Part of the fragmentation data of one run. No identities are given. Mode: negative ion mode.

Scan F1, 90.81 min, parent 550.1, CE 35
# m/z,INTENSITY
167.0,4
184.8,3
201.9,13
217.9,6
219.9,60
298.1,4
353.2,2
454.2,100
490.0,4
492.2,2
503.4,4
504.1,5
505.2,4
506.3,2
512.3,5
514.2,35
531.7,10
532.4,4
534.3,2
535.4,4
540.7,10
541.7,3

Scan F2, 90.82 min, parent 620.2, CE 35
# m/z,INTENSITY
245.9,3
289.9,5
301.8,3
381.1,2
389.6,4
395.1,3
404.9,3
422.3,3
431.2,2
478.4,3
488.2,4
506.2,6
512.3,2
524.1,19
527.7,2
530.2,2
548.1,3
556.4,4
557.0,4
573.7,17
574.4,100
576.3,3
583.6,5
584.2,4
587.4,4
590.5,2
601.3,12
602.2,28
603.2,5

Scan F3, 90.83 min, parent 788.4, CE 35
# m/z,INTENSITY
357.1,5
382.3,6
414.4,6
426.5,2
441.3,10
442.4,4
443.4,3
454.2,13
455.2,18
456.3,99
457.3,100
458.3,82
476.2,8
489.3,3
504.3,2
574.3,2
654.2,5
726.4,2
727.7,2
728.5,7
742.3,87
745.4,8
749.5,11
750.7,9
751.7,10
752.7,5
756.0,5
770.3,22
779.0,7
785.5,5

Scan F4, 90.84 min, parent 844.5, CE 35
# m/z,INTENSITY
284.9,2
353.1,3
496.2,15
513.4,5
514.3,100
515.2,2
618.0,5
682.6,2
696.3,3
700.5,3
708.7,2
748.4,46
751.5,8
793.3,20
798.3,9
806.7,4
808.5,5
811.0,7
812.4,3
817.6,5
820.9,4
822.0,3
826.6,26
829.1,3
834.7,9

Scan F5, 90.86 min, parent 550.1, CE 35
# m/z,INTENSITY
201.8,21
217.8,2
219.9,76
266.2,2
392.7,4
454.2,100
464.5,2
466.0,3
477.7,7
490.0,2
503.4,5
504.3,13
505.3,10
506.3,5
511.8,2
513.2,4
514.3,27
531.6,18
532.3,3
533.1,3
535.6,3
540.9,13
541.7,10

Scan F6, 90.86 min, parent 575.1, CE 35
# m/z,INTENSITY
243.9,7
388.2,3
457.3,5
475.2,2
478.2,7
479.2,6
487.1,5
501.2,25
515.2,3
519.2,3
520.6,2
528.3,7
529.1,6
530.4,21
531.2,100
545.4,3
556.4,7
557.2,8
558.6,2
565.8,3

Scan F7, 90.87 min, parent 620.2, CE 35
# m/z,INTENSITY
244.1,3
268.8,3
284.8,5
289.9,6
474.2,2
506.3,6
511.9,4
524.2,10
530.1,4
540.4,4
541.4,3
556.4,2
557.5,3
563.1,3
574.2,100
584.3,11
588.6,2
589.2,5
602.0,18
602.8,4
611.0,10
611.8,2

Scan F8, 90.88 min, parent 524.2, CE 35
# m/z,INTENSITY
458.3,2
462.3,2
465.8,2
478.3,100
479.3,2
480.2,6
481.6,3
486.2,2
488.2,3
506.2,14
507.2,4

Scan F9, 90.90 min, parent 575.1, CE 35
# m/z,INTENSITY
244.0,3
318.0,2
457.2,7
478.3,6
479.4,2
487.1,2
499.5,3
501.2,16
519.2,10
528.3,4
529.1,3
531.1,100
556.3,10
557.2,4

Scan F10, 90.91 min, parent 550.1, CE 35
# m/z,INTENSITY
202.0,9
219.9,63
253.5,3
339.4,4
434.2,4
452.9,3
454.2,100
461.6,3
479.5,4
489.5,3
494.3,5
495.5,2
503.7,16
504.9,9
506.2,4
512.2,2
514.2,47
516.2,2
518.3,2
521.4,2
522.4,2
531.4,6
532.3,10
533.4,3
534.5,3
535.4,6
540.8,3
548.5,3

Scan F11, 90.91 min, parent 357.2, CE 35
# m/z,INTENSITY
185.0,2
201.1,2
215.0,4
229.3,6
243.2,5
255.3,2
257.2,6
271.2,3
285.2,9
287.1,2
297.2,4
299.3,7
311.3,3
313.3,14
315.3,7
321.1,2
323.4,4
339.3,100
341.3,21

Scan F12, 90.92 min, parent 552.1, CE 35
# m/z,INTENSITY
168.8,4
201.8,8
203.6,5
219.8,14
220.9,4
221.8,79
299.2,7
299.8,4
328.1,5
358.1,6
405.4,3
423.6,3
454.6,7
455.4,47
456.3,100
462.4,10
477.4,8
482.5,5
488.8,3
494.8,5
505.3,13
506.1,24
507.3,33
508.3,8
514.6,13
515.5,22
516.3,30
522.1,7
522.9,4
525.5,4
529.9,4
533.1,10
533.9,9
534.6,12
536.2,3
543.1,13

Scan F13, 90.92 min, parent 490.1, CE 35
# m/z,INTENSITY
341.3,2
443.3,3
444.4,11
445.4,3
446.6,5
451.9,5
454.2,100
462.1,2
471.4,5
472.4,7

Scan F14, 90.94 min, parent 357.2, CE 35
# m/z,INTENSITY
185.0,3
215.1,7
229.1,5
257.2,3
269.3,3
271.2,3
285.3,5
295.1,2
297.2,4
299.3,7
311.4,2
313.3,9
315.2,6
321.3,2
323.2,5
339.3,100
341.3,16

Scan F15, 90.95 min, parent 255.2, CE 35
# m/z,INTENSITY
183.2,2
197.2,2
211.3,100
227.3,4
237.1,72
238.0,4

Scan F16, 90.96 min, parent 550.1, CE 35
# m/z,INTENSITY
156.6,3
166.8,5
201.9,9
203.9,12
219.9,20
220.9,3
221.9,68
225.9,2
269.1,4
365.2,2
378.1,3
449.4,3
454.4,15
455.2,25
456.3,100
462.4,9
463.3,3
477.6,3
491.1,2
505.3,4
506.3,24
507.3,10
508.3,24
512.5,3
513.3,2
514.3,18
515.5,12
516.3,13
533.5,17
534.3,11
535.0,6
537.4,2
542.5,3

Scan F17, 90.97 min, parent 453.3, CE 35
# m/z,INTENSITY
200.8,4
407.3,100
409.4,6
435.2,16

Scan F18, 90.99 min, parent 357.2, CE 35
# m/z,INTENSITY
171.1,3
187.1,2
201.1,3
215.1,4
271.2,4
285.2,7
299.4,5
311.2,4
313.3,5
321.2,2
323.4,4
339.3,100
341.2,17

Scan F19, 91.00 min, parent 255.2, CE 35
# m/z,INTENSITY
197.1,3
211.2,100
237.2,66

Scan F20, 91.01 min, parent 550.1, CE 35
# m/z,INTENSITY
201.9,5
203.8,27
220.9,5
221.9,48
237.0,7
267.1,5
279.4,4
281.0,4
285.1,6
295.1,5
332.8,7
403.2,11
409.8,5
431.3,5
438.5,5
440.1,7
446.1,5
456.1,100
460.0,10
467.6,5
481.1,4
490.4,4
492.6,4
493.7,8
494.3,4
505.2,15
506.4,6
507.4,25
508.5,9
515.3,19
516.5,21
522.5,5
533.2,27
534.1,17
535.0,49
536.7,7

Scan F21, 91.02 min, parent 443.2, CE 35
# m/z,INTENSITY
134.7,5
187.1,6
195.3,3
201.4,6
278.2,6
281.9,4
292.9,23
297.4,6
311.4,7
339.2,4
347.0,4
352.4,9
353.3,33
363.4,13
367.3,4
368.2,3
382.3,11
383.4,4
387.4,100
388.3,13
395.3,4
397.2,16
399.5,7
400.5,4
401.8,4
404.6,4
405.3,5
406.3,8
407.3,26
412.6,5
413.7,13
415.6,4
424.2,15
425.1,77
426.0,34
439.6,5

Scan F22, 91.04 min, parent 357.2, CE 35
# m/z,INTENSITY
341.3,100
343.4,3

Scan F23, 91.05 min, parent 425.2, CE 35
# m/z,INTENSITY
153.2,4
223.1,4
239.1,10
243.2,15
277.1,5
299.1,10
325.5,12
326.2,7
327.1,3
337.4,11
339.2,9
342.9,4
347.2,3
353.3,46
357.3,16
360.9,4
361.5,5
362.4,6
366.2,9
367.3,20
378.2,4
379.3,24
380.2,16
381.3,55
383.3,20
388.1,3
388.9,5
407.0,100
408.2,49

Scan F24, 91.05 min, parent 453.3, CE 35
# m/z,INTENSITY
200.8,3
407.4,100
409.6,3
435.2,14

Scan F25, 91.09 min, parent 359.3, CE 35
# m/z,INTENSITY
341.3,100
343.2,5

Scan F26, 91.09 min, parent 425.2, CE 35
# m/z,INTENSITY
143.0,6
201.1,11
215.2,3
219.0,5
229.2,3
255.3,6
262.9,6
271.0,24
277.0,8
280.1,4
295.3,4
312.2,3
318.4,5
324.2,7
335.4,5
337.3,12
339.2,3
340.1,10
345.3,4
347.4,3
351.4,6
353.6,12
357.1,24
358.1,5
363.3,26
365.1,5
365.8,3
371.5,5
379.3,12
381.3,48
382.9,14
389.2,5
393.5,2
403.0,3
407.3,100
408.1,21

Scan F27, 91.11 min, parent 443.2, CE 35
# m/z,INTENSITY
139.1,6
147.1,7
183.2,7
201.2,18
218.9,6
253.3,10
255.1,11
293.0,57
299.0,19
315.6,18
325.5,12
327.4,6
335.4,19
337.4,9
339.7,6
353.2,28
359.4,9
369.9,13
380.7,8
387.5,100
388.5,38
389.5,10
396.7,16
397.3,47
398.3,12
399.2,76
400.0,7
401.4,7
405.4,8
406.5,8
415.4,9
424.6,61
425.5,48
426.3,31
433.9,8
443.4,28

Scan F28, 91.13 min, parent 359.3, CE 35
# m/z,INTENSITY
341.3,100
343.4,4

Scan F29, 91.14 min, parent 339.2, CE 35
# m/z,INTENSITY
183.0,9
184.1,2
271.4,9
277.3,4
289.1,2
293.3,3
295.2,6
310.7,2
311.5,4
321.3,100
323.3,51
339.4,3

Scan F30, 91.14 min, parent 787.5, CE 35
# m/z,INTENSITY
453.1,6
454.4,13
455.6,14
456.4,100
457.2,55
515.4,4
534.9,2
561.3,2
640.6,2
649.2,4
661.1,2
674.1,3
702.6,13
706.9,3
740.7,8
741.3,3
743.4,4
746.5,3
749.0,6
750.0,17
751.0,10
751.8,2
763.9,3
769.2,8
770.2,4
780.1,5
787.5,2

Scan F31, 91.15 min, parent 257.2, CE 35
# m/z,INTENSITY
131.0,2
178.1,6
179.3,3
195.1,17
198.9,2
202.6,3
211.2,45
213.1,32
221.1,13
221.8,2
231.2,6
237.3,3
239.2,100
241.1,14
242.0,2

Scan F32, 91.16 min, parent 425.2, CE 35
# m/z,INTENSITY
138.0,4
212.9,7
223.1,2
227.0,11
229.2,9
255.1,11
256.3,8
257.2,4
271.2,6
295.1,7
298.8,4
311.2,3
319.2,8
331.4,5
337.0,6
338.0,8
339.1,6
353.3,17
355.4,3
363.2,33
366.4,4
367.4,5
377.1,3
379.0,17
380.6,19
381.4,22
382.1,13
383.2,15
388.3,3
389.1,7
398.4,4
406.8,17
407.4,100
408.1,33
409.0,12
420.5,11

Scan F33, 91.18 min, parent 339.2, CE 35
# m/z,INTENSITY
155.0,2
169.9,2
183.1,12
271.2,7
292.9,2
295.2,8
320.3,3
321.3,100
322.4,8
323.4,30
339.4,2

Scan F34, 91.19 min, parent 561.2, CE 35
# m/z,INTENSITY
205.3,8
252.1,6
261.0,10
267.8,7
283.3,8
285.2,13
287.2,8
294.9,6
311.4,16
326.4,14
357.5,6
380.5,7
391.4,9
415.5,17
455.5,30
458.6,6
473.5,9
475.5,10
479.6,7
481.0,7
489.0,7
493.2,7
497.0,19
507.1,23
514.3,68
515.3,100
516.5,11
517.3,19
518.3,21
524.7,26
525.6,23
526.5,7
541.3,9
542.6,76
543.5,56
544.3,6

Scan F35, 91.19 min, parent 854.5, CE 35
# m/z,INTENSITY
259.0,3
458.4,3
478.5,7
507.2,4
524.1,5
525.4,4
542.4,4
555.8,7
584.8,2
652.4,4
714.1,2
724.7,7
740.4,3
743.1,5
759.4,4
801.7,10
808.6,25
809.5,100
818.4,4
819.6,15
836.9,13
837.8,3
845.0,6

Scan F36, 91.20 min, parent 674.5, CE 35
# m/z,INTENSITY
286.8,13
311.3,6
370.9,5
406.0,7
422.2,38
438.4,10
469.9,5
492.6,5
498.4,8
519.2,8
532.7,11
534.6,23
542.2,5
565.2,10
576.5,22
587.9,8
591.7,17
596.5,12
602.7,18
609.6,4
612.4,47
614.3,5
615.9,5
617.2,15
621.3,16
622.9,6
628.3,77
630.5,27
635.6,12
636.7,39
643.8,16
647.3,7
654.2,13
656.0,100
657.3,52
674.7,34

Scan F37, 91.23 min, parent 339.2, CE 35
# m/z,INTENSITY
183.0,21
190.9,3
243.4,3
245.0,2
271.5,5
283.1,3
295.2,18
301.0,2
321.2,100
322.0,13
323.3,67

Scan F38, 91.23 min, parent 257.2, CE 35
# m/z,INTENSITY
132.0,4
140.8,3
143.2,2
145.0,5
163.2,3
179.1,3
182.8,3
195.3,7
197.0,6
201.1,8
202.8,6
211.2,81
213.1,60
214.9,3
219.0,2
220.2,3
221.2,26
221.9,2
229.3,3
239.1,100
241.1,11
251.3,9

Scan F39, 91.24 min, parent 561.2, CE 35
# m/z,INTENSITY
225.0,4
230.0,3
256.9,3
272.0,3
279.0,4
285.2,7
287.1,3
288.0,7
296.1,5
305.0,5
335.1,5
411.4,4
413.9,5
429.1,5
447.4,3
459.2,9
465.6,4
481.0,5
483.4,5
492.8,9
498.7,9
500.3,12
507.3,5
511.4,7
514.8,100
515.6,9
517.3,13
519.5,3
523.9,8
525.7,7
526.3,7
542.7,39
543.3,13
544.0,18
545.6,11
552.6,7

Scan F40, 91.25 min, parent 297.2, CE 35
# m/z,INTENSITY
92.7,2
153.4,2
154.9,3
181.2,2
183.0,13
197.1,2
198.2,3
203.2,4
225.2,5
226.1,2
233.1,5
237.4,6
238.9,3
251.0,2
252.6,12
253.3,100
255.2,5
258.8,2
260.0,3
261.9,51
276.5,5
279.3,69
280.1,6
281.1,11

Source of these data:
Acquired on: LTQ-FT (Thermo Fisher Scientific)
Sample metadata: a blank or control run
Study: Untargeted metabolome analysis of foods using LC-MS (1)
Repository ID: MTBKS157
